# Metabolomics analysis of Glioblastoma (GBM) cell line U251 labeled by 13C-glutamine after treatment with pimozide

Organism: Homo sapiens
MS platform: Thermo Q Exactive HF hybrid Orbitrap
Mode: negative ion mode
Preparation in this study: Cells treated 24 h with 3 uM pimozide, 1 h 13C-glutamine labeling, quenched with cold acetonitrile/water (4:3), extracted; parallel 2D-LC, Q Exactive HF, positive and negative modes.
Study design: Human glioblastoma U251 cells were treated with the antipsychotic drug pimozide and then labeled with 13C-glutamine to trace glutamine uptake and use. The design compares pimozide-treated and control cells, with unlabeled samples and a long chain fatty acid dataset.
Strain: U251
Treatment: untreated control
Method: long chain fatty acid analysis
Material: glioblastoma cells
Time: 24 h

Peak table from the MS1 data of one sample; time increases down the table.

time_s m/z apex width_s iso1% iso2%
840 392.266 9.7e4 3 - -
840 457.317 7.9e4 2 - -
841 391.262 3.7e5 3 - -
841 561.320 1.6e5 6 - -
841 405.304 1.1e5 3 - -
841 419.320 9.9e4 2 - -
841 455.211 8.6e4 2 - -
841 393.260 1.4e5 3 - -
841 404.301 1.2e5 3 - -
842 417.312 4.6e5 2 19 -
842 429.286 1.2e5 3 20 -
842 394.905 9.2e4 7 - -
842 422.291 8.4e4 2 - -
842 299.223 3.3e5 4 - -
842 518.138 2.0e5 28 - -
842 353.306 5.4e5 3 24 -
842 440.310 1.8e5 3 - -
842 269.212 1.4e5 4 - -
843 736.479 1.6e5 11 - -
843 420.211 3.4e5 28 - -
844 722.463 2.7e5 10 46 -
844 435.349 1.8e5 3 35 -
844 411.348 8.6e4 3 - -
844 283.243 1.7e5 3 27 -
844 443.301 1.1e5 3 21 -
844 655.474 8.7e4 2 - -
845 395.221 2.9e5 3 - -
845 341.270 2.1e5 3 - -
845 409.236 1.9e5 3 - -
845 308.998 1.4e5 178 - -
845 743.584 9.7e4 3 - -
847 669.569 1.0e5 2 46 -
847 451.320 2.5e5 5 28 39
848 457.317 4.6e5 3 20 -
848 478.338 8.6e4 4 - -
848 422.962 3.1e5 19 15 -
848 323.259 1.5e5 4 - -
848 434.980 1.3e5 17 - -
848 420.965 3.7e5 19 - -
848 471.267 1.3e5 11 - -
848 436.977 1.1e5 12 - -
848 567.202 1.0e5 7 - -
848 418.969 1.9e5 18 22 -
848 585.365 2.6e5 3 40 -
848 299.223 2.1e5 4 22 -
849 325.275 9.3e4 4 - -
849 571.349 3.5e5 3 - -
849 424.959 1.3e5 18 - -
849 471.333 2.1e5 4 30 -
849 572.353 1.1e5 3 - -
849 557.130 1.4e5 26 - -
849 651.353 1.1e5 6 33 -
849 315.255 8.5e4 3 - -
850 386.328 4.8e5 3 23 -
850 500.217 1.3e5 27 - -
850 374.961 9.7e4 14 - -
850 301.218 8.8e4 2 - -
850 218.989 7.7e4 9 - -
850 422.291 2.0e5 3 33 -
851 719.584 9.4e4 2 34 -
851 443.301 3.9e5 3 31 -
851 683.528 1.9e5 2 49 -
851 230.300 8.5e4 1 - -
851 607.473 2.2e5 2 47 -
851 373.275 1.4e5 3 - -
851 349.239 1.3e5 3 - -
851 264.992 9.7e4 44 - -
851 629.457 8.9e4 1 50 -
851 744.437 8.1e4 2 - -
851 371.221 5.6e5 3 24 -
851 339.008 8.8e4 43 - -
851 502.187 9.2e4 23 - -
852 385.236 3.6e5 3 29 -
852 743.435 1.5e5 3 - -
852 513.310 4.2e5 6 28 -
852 373.011 1.2e5 178 - -
852 306.242 8.9e4 2 - -
852 403.159 2.1e5 3 39 -
852 723.591 1.4e5 3 - -
852 379.159 8.6e4 3 - -
852 426.226 7.8e4 2 - -
852 325.239 2.3e5 5 - -
852 480.211 1.3e5 3 - -
852 453.222 8.9e4 3 - -
852 456.214 2.0e5 3 41 -
853 481.207 4.4e5 3 38 -
853 399.295 3.1e5 3 33 -
853 405.304 1.9e5 4 - -
853 419.320 2.0e5 3 15 -
853 347.220 1.7e5 4 14 -
853 361.237 1.2e5 4 - -
853 499.214 4.3e5 27 - -
853 724.591 1.1e5 3 25 -
853 708.599 8.2e4 3 - -
853 234.975 1.4e5 43 - -
854 707.597 1.5e5 3 - -
854 447.349 9.5e4 2 - -
854 281.239 3.1e5 5 14 -
854 383.244 1.3e5 3 - -
855 465.323 4.0e5 3 29 -
